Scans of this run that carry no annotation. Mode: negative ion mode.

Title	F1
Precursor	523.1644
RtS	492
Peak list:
96.9605, 100
128.0390, 88
146.0444, 27
239.0707, 20
254.0749, 13
257.0760, 27
272.0885, 13
275.0890, 20
304.0601, 55
306.0701, 20
323.0221, 13
340.8459, 13
376.1123, 13
394.1147, 13
394.1342, 20
402.9873, 13
425.0837, 20
461.1743, 13
505.1321, 13
505.1448, 20
505.1732, 13
523.1713, 72

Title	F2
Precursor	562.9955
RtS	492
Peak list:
111.0162, 12
128.0358, 62
158.9248, 15
171.0753, 12
194.9688, 19
210.0857, 12
215.0681, 15
249.0516, 50
254.0838, 15
272.0885, 92
304.0601, 91
306.0774, 40
338.0577, 15
384.9768, 34
401.1193, 16
401.1447, 15
402.9901, 100
425.0895, 15
433.0966, 21
435.1226, 15
519.0015, 35
554.1262, 59

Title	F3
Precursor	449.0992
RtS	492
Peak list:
78.9626, 25
96.9646, 25
110.0190, 25
115.0072, 25
128.0340, 75
146.0425, 50
170.0694, 25
179.0522, 25
213.0962, 25
213.1085, 25
214.0757, 25
239.0573, 25
239.0704, 25
254.0745, 25
257.0711, 25
257.0801, 25
266.0265, 50
304.0499, 25
304.0670, 50
306.0623, 25
306.0820, 25
369.0898, 100

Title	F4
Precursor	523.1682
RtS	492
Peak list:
78.9576, 10
96.9563, 86
128.0372, 100
136.0334, 10
143.0456, 10
146.0459, 40
153.0684, 10
158.9228, 10
179.0428, 10
195.0785, 10
224.0619, 10
226.0856, 10
239.0595, 10
257.0801, 40
272.0905, 20
304.0621, 85
323.0191, 30
340.8376, 20
402.9924, 20
424.9528, 20
425.0773, 30
505.1536, 20

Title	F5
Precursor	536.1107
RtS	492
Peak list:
78.9613, 100
80.9654, 37
96.9590, 19
96.9687, 19
128.0340, 75
134.0478, 19
143.0423, 19
143.0557, 37
146.0493, 37
169.0631, 19
179.0484, 37
197.0538, 19
203.0457, 19
210.0712, 19
210.0855, 19
272.0881, 37
286.0537, 37
304.0547, 37
323.0242, 37
407.9950, 37
408.0148, 37
523.1610, 37

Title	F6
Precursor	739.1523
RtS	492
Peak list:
176.9339, 25
271.0508, 25
306.0598, 25
402.9924, 100
403.0093, 25
433.0990, 25
435.1249, 50
467.0858, 50
482.9612, 25
555.1182, 25
556.1185, 50
556.1417, 25
617.0206, 25
642.0045, 25
677.1245, 50
677.1721, 75
677.1830, 25
686.0166, 50
686.0387, 75
686.0571, 50
721.1118, 50
721.1382, 50

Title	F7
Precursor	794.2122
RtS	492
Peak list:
194.9333, 5
306.0770, 9
338.0340, 5
338.0521, 5
402.9981, 9
482.0877, 5
513.9299, 5
556.1284, 5
611.1291, 100
612.1194, 9
612.1473, 14
686.0424, 5
697.0278, 5
721.1345, 5
739.1616, 9
739.1883, 5

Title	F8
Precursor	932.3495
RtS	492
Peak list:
285.1157, 2
526.1574, 2
609.2097, 2
611.1499, 9
612.1473, 2
686.0276, 2
826.2534, 2
826.2817, 4
899.7284, 2
914.3239, 6
914.3536, 4
929.3794, 2
932.3503, 100

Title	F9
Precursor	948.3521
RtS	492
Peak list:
285.1276, 6
611.1221, 6
748.0856, 6
766.1099, 13
766.1332, 13
826.2615, 13
930.3135, 13
932.3375, 25
933.3331, 6
948.3533, 100

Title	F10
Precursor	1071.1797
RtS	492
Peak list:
426.0136, 1
590.7484, 1
644.1246, 1
662.1331, 1
765.0640, 1
888.0411, 1
888.1249, 1
889.0757, 1
932.3203, 2
932.3675, 1
942.1238, 2
942.1583, 2
948.3403, 4
948.3836, 2
949.3271, 1
973.1566, 2
1053.1504, 3
1053.1777, 2
1067.7744, 1
1071.1656, 100

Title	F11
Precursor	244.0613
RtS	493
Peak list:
59.0168, 6
60.9945, 55
61.0175, 4
62.9635, 4
78.9613, 84
80.9616, 6
80.9705, 4
95.9613, 100
96.9715, 25
122.9890, 6
123.9883, 6
152.0116, 6
167.0321, 4

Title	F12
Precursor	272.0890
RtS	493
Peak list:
58.0290, 6
78.9613, 100
95.9613, 18
96.9701, 88
99.0525, 12
128.0324, 12
152.0098, 6
171.0016, 6

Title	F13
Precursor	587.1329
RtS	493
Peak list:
78.9613, 50
128.0356, 75
210.0916, 25
257.0847, 50
269.3278, 25
272.0951, 50
303.1024, 25
304.0499, 100
304.0597, 50
306.0721, 50
323.0141, 25
328.0540, 25
332.0926, 25
346.0483, 25
371.0549, 50
376.0737, 50
425.0831, 50
466.1024, 50
497.0917, 50
515.1634, 50
533.1683, 75
569.2206, 50

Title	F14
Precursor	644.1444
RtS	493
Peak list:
128.0372, 5
254.0835, 5
272.0905, 27
288.0606, 5
304.0695, 9
306.0721, 100
338.0547, 15
482.1031, 4
611.1326, 28
644.1496, 12

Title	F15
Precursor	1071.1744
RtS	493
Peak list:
304.0547, 1
590.9192, 1
611.1603, 1
826.2413, 1
887.9951, 1
932.2859, 3
932.3632, 9
933.3331, 1
942.1152, 4
942.1454, 3
973.2004, 3
1053.0729, 1
1053.1367, 3
1053.2006, 1
1067.7607, 1
1071.1656, 100

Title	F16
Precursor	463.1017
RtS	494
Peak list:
78.9588, 17
96.9701, 100
106.0004, 11
128.0340, 47
134.0478, 7
143.0473, 23
153.0702, 9
158.9317, 9
160.0052, 13
168.0360, 7
169.0594, 7
175.0195, 16
179.0503, 21
182.0902, 7
197.0539, 11
203.0517, 9
210.0936, 20
254.0768, 16
272.0882, 13
280.0398, 9
304.0572, 70
306.0697, 24

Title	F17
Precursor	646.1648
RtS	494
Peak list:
78.9588, 13
96.9715, 75
176.9395, 9
181.9443, 4
190.9478, 4
194.9490, 18
202.9536, 4
280.0398, 100
341.0894, 4
402.9840, 4
403.9888, 9
445.0824, 4
463.0919, 4
463.9965, 4
644.0213, 4

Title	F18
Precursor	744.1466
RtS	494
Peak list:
78.9588, 5
96.9701, 16
176.9320, 26
194.9490, 100
280.0374, 62
378.0136, 21
463.1010, 10
525.9319, 5
628.2684, 5
646.1661, 21

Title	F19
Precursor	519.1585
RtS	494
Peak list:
128.0356, 100
199.0689, 50
216.9243, 50
300.8487, 50
318.8657, 100
385.1390, 50
386.1020, 50
404.1244, 50
404.1470, 50
501.1413, 100

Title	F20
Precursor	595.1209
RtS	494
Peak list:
96.9646, 33
194.9490, 33
216.9243, 100
243.0693, 33
272.0835, 33
296.8988, 33
304.0474, 33
314.8986, 67
334.0775, 33
340.0340, 67
340.0495, 33
403.9860, 33
404.9864, 33
424.1045, 67
424.1132, 67
442.0993, 67
442.1170, 100
474.0660, 33
474.1088, 33
476.0873, 33
519.1385, 33
519.1641, 33

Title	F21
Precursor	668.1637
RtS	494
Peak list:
168.0397, 52
242.0736, 35
242.0823, 17
242.9401, 17
272.0812, 17
283.0388, 17
304.0523, 17
306.0746, 35
329.1035, 17
361.0677, 17
363.0837, 17
363.0944, 35
381.9881, 17
386.9750, 17
386.9998, 17
387.1049, 35
404.9977, 35
565.0378, 17
606.1442, 17
608.0865, 100
608.1073, 35
609.0606, 35

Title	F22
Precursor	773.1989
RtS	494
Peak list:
306.0697, 33
361.0891, 67
589.9905, 33
608.0623, 33
611.1013, 33
611.1187, 33
611.1395, 100
653.1428, 33
653.1679, 33
755.1545, 33

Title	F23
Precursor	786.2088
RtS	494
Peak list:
585.0180, 50
603.0140, 100
603.0347, 50
685.1520, 100
688.9899, 50
768.1726, 50
773.1695, 50
773.1929, 50

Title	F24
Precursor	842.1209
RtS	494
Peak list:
78.9588, 17
96.9687, 9
176.9395, 34
194.9470, 100
280.0374, 43
360.0005, 9
378.0027, 66
378.0164, 26
463.1100, 9
476.0138, 17
543.0511, 9
543.0839, 9
561.0535, 17
561.0900, 17
646.1519, 34
659.0381, 9
685.1631, 9
744.1055, 26
744.1285, 34
744.1822, 9
745.1484, 17
786.1994, 26

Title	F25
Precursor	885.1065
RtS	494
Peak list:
96.9729, 5
176.9339, 5
194.9451, 16
280.0304, 5
378.0109, 11
407.9978, 5
519.9360, 5
538.0267, 5
685.0123, 5
702.1641, 5
703.0095, 5
703.0281, 5
828.3227, 5
863.3511, 5
876.3305, 11
876.3513, 22
876.7923, 5
876.8630, 11
882.5643, 5
885.1167, 100

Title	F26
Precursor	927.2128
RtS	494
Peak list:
96.9646, 13
176.9357, 25
194.9372, 63
280.0304, 38
377.9836, 13
378.0082, 25
561.0501, 13
561.0734, 25
628.1381, 25
646.1125, 13
646.1483, 50
726.1201, 25
726.1466, 25
741.7960, 13
744.1400, 79
745.1101, 13
829.2207, 63
829.2531, 79
885.1000, 25
886.0910, 13
927.2003, 100

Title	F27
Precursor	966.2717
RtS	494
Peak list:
280.0327, 7
646.1590, 7
744.1324, 7
767.2382, 7
874.3392, 7
885.1000, 7
927.1790, 7
927.5512, 7
966.2606, 100

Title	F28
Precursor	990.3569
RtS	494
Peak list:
794.2098, 3
829.2450, 3
966.2301, 3
966.3000, 3
987.1633, 3
990.3489, 100

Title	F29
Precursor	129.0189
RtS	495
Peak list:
78.9601, 100

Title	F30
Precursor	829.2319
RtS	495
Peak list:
96.9687, 15
128.0372, 6
160.0088, 6
176.9358, 12
194.9471, 9
280.0304, 100
378.0055, 6
445.0884, 9
463.0890, 12
628.1347, 6
628.1699, 9
646.1663, 25

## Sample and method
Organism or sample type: Homo sapiens
MS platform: ABI Sciex 6600 TripleTOF
Preparation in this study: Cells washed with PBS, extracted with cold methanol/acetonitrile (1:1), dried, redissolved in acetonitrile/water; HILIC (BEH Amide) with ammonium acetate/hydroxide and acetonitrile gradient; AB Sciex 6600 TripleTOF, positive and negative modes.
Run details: material: Cultured cells; strain: PLC/PRF/5 (PLC) hepatocellular carcinoma cell line; genotype: wild type; chromatography: HILIC; ACQUITY UPLC BEH Amide (100 x 2.1mm,1.7um)
Dataset: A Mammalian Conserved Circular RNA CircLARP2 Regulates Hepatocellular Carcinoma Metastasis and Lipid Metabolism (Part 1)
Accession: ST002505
